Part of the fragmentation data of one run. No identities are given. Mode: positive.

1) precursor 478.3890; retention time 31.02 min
393.2969:9 418.3405:13 419.2532:14 420.2375:8 421.1476:9 442.3432:7 443.3670:9 460.4000:34 461.3124:47 478.3929:100

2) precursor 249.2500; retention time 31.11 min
118.1365:30 123.1615:1 132.1541:100 189.1692:3 191.1380:1 203.1290:3 207.0908:2 221.1609:3 231.1288:11

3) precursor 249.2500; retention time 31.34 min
118.1232:31 132.1114:100 189.1180:3 191.2141:1 203.2196:3 207.1502:2 221.1893:2 231.1277:11 232.0701:1

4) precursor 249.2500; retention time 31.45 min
118.1423:27 132.1372:100 161.2057:1 189.1485:2 191.0825:1 203.2271:2 207.2208:2 221.2109:1 231.1714:11

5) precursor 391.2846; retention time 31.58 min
113.0789:20 114.1153:9 148.9866:55 150.0380:24 167.0426:13 279.1284:29 280.1429:51 374.2523:18 375.1349:12 391.2890:100

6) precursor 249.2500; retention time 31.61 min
118.0974:29 132.1098:100 189.1134:2 191.1103:2 203.1525:2 205.1183:1 207.2038:3 221.1971:1 231.1191:11 232.0745:2

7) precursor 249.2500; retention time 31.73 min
118.1292:31 132.1223:100 187.1436:2 189.1559:2 193.1021:1 203.2489:2 207.1996:2 221.1695:2 231.1631:14

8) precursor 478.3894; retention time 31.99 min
393.0432:18 417.3986:16 418.2530:35 419.2271:39 421.2946:21 442.3086:18 443.2286:23 459.5546:23 460.4196:95 461.3340:100

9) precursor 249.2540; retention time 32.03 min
118.1302:33 132.1135:100 161.1656:1 189.1180:2 191.1693:2 203.1893:2 207.1668:2 221.2397:1 231.1265:10

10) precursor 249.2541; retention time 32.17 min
118.1145:27 132.1196:100 191.1509:2 203.2338:2 205.0691:1 207.1043:2 231.1400:11

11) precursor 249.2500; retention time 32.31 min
118.1346:29 132.1329:100 187.2169:1 189.1360:2 203.1100:2 207.1674:2 213.2067:1 221.2123:1 231.1506:14 232.1503:1

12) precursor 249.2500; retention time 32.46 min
118.1186:26 132.1250:100 189.0905:3 191.1003:1 203.2103:2 205.1090:1 207.1588:2 213.2233:1 231.1626:11 232.1042:1

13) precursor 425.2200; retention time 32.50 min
293.2039:10 295.1516:14 337.1819:15 351.2929:10 365.2050:100 367.2120:16 389.3557:9 406.3518:14 407.2818:75 408.3617:23

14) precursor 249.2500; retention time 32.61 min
118.1305:29 132.1309:100 189.1619:2 191.1798:1 203.1510:2 205.1697:1 207.1923:1 221.1800:1 231.1407:12 232.0790:1

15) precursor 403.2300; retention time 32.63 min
283.2637:100 284.2671:21 313.3012:1 384.2290:6 385.2324:2

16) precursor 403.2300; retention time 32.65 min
283.2586:100 284.2841:34 329.1052:38 343.1319:6 345.1505:4 361.2081:5 367.2630:4 384.3419:5 385.2756:21 386.2030:7

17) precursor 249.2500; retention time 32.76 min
118.1128:27 132.1053:100 175.1790:1 189.1053:2 191.0786:1 203.0508:2 207.1169:1 213.1023:2 221.1604:2 231.1510:12

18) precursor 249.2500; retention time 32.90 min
118.1045:30 132.1029:100 187.1833:1 189.1845:2 191.1163:2 203.1885:3 207.0692:2 221.2221:1 231.1246:13

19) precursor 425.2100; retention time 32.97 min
281.2491:12 295.1484:10 337.3024:13 351.1674:9 365.1648:100 367.2079:19 389.2260:9 406.3716:12 407.2874:71 408.4020:20

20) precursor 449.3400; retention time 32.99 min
290.2652:14 291.1026:15 335.1355:26 361.2874:17 389.2271:44 391.2020:27 405.2613:10 413.2881:16 431.3401:100 432.2761:24

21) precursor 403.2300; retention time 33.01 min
283.3376:100 284.3365:32 329.1855:42 343.2321:7 345.2187:4 359.1747:3 361.2180:6 384.3385:6 385.2977:19 386.2881:5

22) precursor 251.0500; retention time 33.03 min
123.1602:23 163.1514:8 175.0836:38 191.1819:20 193.1206:18 205.2128:15 209.0203:20 215.1848:27 232.2642:10 233.1361:100

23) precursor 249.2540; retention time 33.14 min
118.1046:31 132.1280:100 189.1128:2 191.1866:1 193.1568:1 203.1584:3 206.9084:2 221.2076:1 231.1306:11 232.1315:2

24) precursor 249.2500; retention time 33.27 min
118.1105:30 132.1009:100 189.0395:2 191.1770:2 203.1788:3 205.0297:2 207.1296:2 221.0460:2 231.1390:13 232.1076:1

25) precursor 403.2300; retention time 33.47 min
271.0710:3 283.2837:100 284.2722:34 329.0933:44 343.1542:7 361.2147:3 367.3843:4 384.3889:7 385.2945:22 386.2190:6

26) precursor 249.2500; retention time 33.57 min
118.1238:28 132.1415:100 189.0912:2 191.1509:2 203.2047:3 205.1072:1 207.1008:3 221.1971:2 231.1619:12 232.2234:1

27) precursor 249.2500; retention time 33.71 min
118.1241:31 132.0969:100 189.1686:2 191.1477:1 203.1878:2 205.1369:1 207.2246:2 221.2222:2 231.1207:12 231.9898:2

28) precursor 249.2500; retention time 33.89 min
118.1140:29 132.1181:100 187.1532:1 189.1601:2 191.0849:1 203.2521:2 207.1021:2 213.1735:1 221.2474:1 231.1454:14

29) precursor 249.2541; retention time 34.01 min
118.1092:30 132.1563:100 161.1767:1 189.1032:2 191.1500:1 203.2618:3 207.1892:2 213.1212:1 221.1916:2 231.1513:10

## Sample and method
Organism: Homo sapiens
Mass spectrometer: LTQ Velos ETD
Study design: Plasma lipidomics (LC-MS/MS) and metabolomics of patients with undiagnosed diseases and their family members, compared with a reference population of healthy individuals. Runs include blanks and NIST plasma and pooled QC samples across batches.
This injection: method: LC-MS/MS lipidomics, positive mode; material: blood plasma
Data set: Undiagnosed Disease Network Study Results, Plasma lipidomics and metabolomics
